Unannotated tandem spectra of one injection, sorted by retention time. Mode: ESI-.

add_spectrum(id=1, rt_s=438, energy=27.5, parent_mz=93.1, ions={92.9: 999, 92.0: 34})

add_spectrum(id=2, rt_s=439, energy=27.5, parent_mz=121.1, ions={120.9: 999, 77.1: 45, 78.0: 8})

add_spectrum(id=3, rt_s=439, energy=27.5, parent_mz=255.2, ions={236.8: 999, 255.3: 322, 246.9: 229, 245.9: 164, 238.0: 139, 210.9: 118, 226.9: 94, 235.7: 78, 191.8: 57, 192.9: 53, 244.9: 41, 183.3: 31, 232.0: 31, 239.8: 29, 205.0: 28, 197.0: 25, 234.1: 23, 212.9: 23})

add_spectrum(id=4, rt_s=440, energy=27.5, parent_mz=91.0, ions={90.9: 999, 71.0: 74, 58.9: 60, 88.9: 31})

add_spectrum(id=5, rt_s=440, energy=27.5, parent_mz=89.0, ions={89.0: 999, 88.0: 38})

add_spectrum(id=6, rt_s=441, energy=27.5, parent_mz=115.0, ions={115.0: 999, 97.0: 20, 70.8: 12, 59.0: 10})

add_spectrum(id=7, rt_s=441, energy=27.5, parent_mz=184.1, ions={89.0: 999, 139.0: 979, 165.0: 705, 140.1: 464, 109.0: 256, 141.1: 252, 154.9: 194, 123.1: 181, 166.2: 173, 101.0: 159, 56.9: 155, 167.1: 144, 97.0: 126, 93.0: 100, 113.2: 99, 168.2: 82, 68.9: 81, 93.9: 67, 72.0: 64, 125.0: 58, 120.8: 55, 107.0: 54, 73.2: 50, 137.9: 40, 121.7: 38, 154.0: 37, 102.2: 26, 85.8: 24})

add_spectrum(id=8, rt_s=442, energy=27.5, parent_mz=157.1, ions={157.1: 999, 113.0: 62, 139.0: 41, 101.1: 19, 138.2: 17, 113.9: 15, 111.0: 10})

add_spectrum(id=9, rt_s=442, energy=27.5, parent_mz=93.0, ions={92.9: 999})

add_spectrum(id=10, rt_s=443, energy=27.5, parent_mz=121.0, ions={121.0: 999, 77.0: 30, 93.1: 9})

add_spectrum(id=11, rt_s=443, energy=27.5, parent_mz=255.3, ions={236.9: 999, 255.2: 808, 247.1: 683, 245.9: 417, 233.4: 387, 179.9: 316, 232.0: 208, 236.3: 208, 211.1: 150, 167.0: 104, 237.5: 91, 208.1: 60, 149.0: 57, 191.8: 57, 217.9: 44, 194.1: 44, 195.0: 44, 193.2: 40, 197.0: 35, 142.1: 35, 238.2: 34, 234.1: 31, 242.1: 22})

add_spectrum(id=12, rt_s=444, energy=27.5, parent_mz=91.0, ions={91.0: 999, 70.8: 79, 59.1: 44, 88.9: 26})

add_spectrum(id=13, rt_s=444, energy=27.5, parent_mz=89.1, ions={89.0: 999, 88.0: 98})

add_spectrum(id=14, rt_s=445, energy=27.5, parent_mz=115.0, ions={115.1: 999, 71.0: 29, 97.0: 14})

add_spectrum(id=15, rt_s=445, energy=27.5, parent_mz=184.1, ions={165.1: 999, 89.0: 607, 139.1: 579, 141.0: 264, 155.0: 214, 167.0: 129, 138.2: 121, 101.1: 112, 112.9: 100, 109.1: 89, 174.4: 63, 97.1: 58, 125.0: 51, 166.1: 43, 71.0: 40, 123.0: 40, 92.9: 37, 98.2: 34, 164.3: 33, 152.8: 31, 102.0: 29, 106.8: 27, 135.4: 21})

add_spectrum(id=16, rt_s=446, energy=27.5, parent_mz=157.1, ions={157.0: 999, 139.0: 87, 113.0: 80, 115.0: 20, 129.0: 14, 138.0: 11, 59.1: 11, 128.2: 11, 114.1: 10, 101.0: 10, 95.0: 8, 112.0: 7, 124.0: 6})

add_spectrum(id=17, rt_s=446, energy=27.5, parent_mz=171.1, ions={171.1: 999, 127.1: 330, 153.0: 246, 152.0: 53, 125.0: 53, 138.7: 43, 110.4: 35, 108.9: 31, 126.1: 30, 162.9: 25, 100.2: 25, 113.1: 16, 98.8: 15, 72.2: 14, 115.0: 13, 148.9: 12, 141.4: 11, 76.0: 9, 84.9: 9, 128.0: 8, 82.9: 8, 154.1: 8})

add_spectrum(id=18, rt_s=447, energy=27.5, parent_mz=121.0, ions={120.9: 999, 76.9: 46})

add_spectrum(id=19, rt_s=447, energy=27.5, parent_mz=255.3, ions={237.0: 999, 255.2: 577, 246.1: 446, 238.1: 343, 246.9: 308, 236.1: 278, 211.0: 260, 213.1: 126, 223.0: 109, 193.4: 79, 134.9: 70, 192.1: 62, 233.1: 61, 212.2: 60, 219.0: 49, 226.1: 48, 87.9: 47, 179.3: 45, 169.3: 38, 129.1: 30, 183.3: 28, 241.8: 28, 167.2: 23, 222.2: 23})

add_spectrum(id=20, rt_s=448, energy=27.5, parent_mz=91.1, ions={91.0: 999, 71.0: 75, 59.0: 63, 88.9: 36, 61.0: 6})

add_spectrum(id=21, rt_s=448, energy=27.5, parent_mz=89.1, ions={88.9: 999, 87.9: 54})

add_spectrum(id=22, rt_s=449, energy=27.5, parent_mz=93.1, ions={92.9: 999, 91.8: 32})

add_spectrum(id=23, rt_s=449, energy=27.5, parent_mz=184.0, ions={164.9: 999, 139.0: 634, 88.9: 566, 140.2: 175, 184.1: 172, 69.1: 164, 56.9: 163, 109.2: 123, 83.0: 120, 94.3: 104, 175.0: 103, 113.2: 93, 92.0: 89, 140.9: 87, 73.1: 78, 93.2: 71, 137.3: 50, 86.9: 47, 59.2: 46, 153.8: 44, 155.2: 41, 152.9: 37, 134.0: 33, 97.3: 33, 58.1: 32, 126.1: 29, 166.0: 29, 124.7: 29, 119.5: 21})

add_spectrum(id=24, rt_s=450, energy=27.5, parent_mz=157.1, ions={157.1: 999, 139.1: 79, 112.9: 67, 111.0: 35, 138.4: 16, 112.0: 12, 140.1: 8, 126.9: 8, 148.8: 7, 99.1: 6})

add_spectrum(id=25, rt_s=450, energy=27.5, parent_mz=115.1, ions={114.8: 999, 71.0: 23, 59.0: 7})

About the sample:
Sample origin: Rattus norvegicus
Mass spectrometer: Thermo Q Exactive Orbitrap
Preparation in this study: Brain hemisphere flash frozen in liquid nitrogen; reversed phase ACE Excel 2 C18-PFP column (100 x 2.1 mm, 2 um); Thermo Q Exactive Orbitrap, positive and negative modes.
Material: brain tissue
Method: negative mode, reversed phase C18-PFP
Sample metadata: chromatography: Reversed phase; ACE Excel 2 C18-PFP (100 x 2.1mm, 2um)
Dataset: Cocaine administration and withdrawal
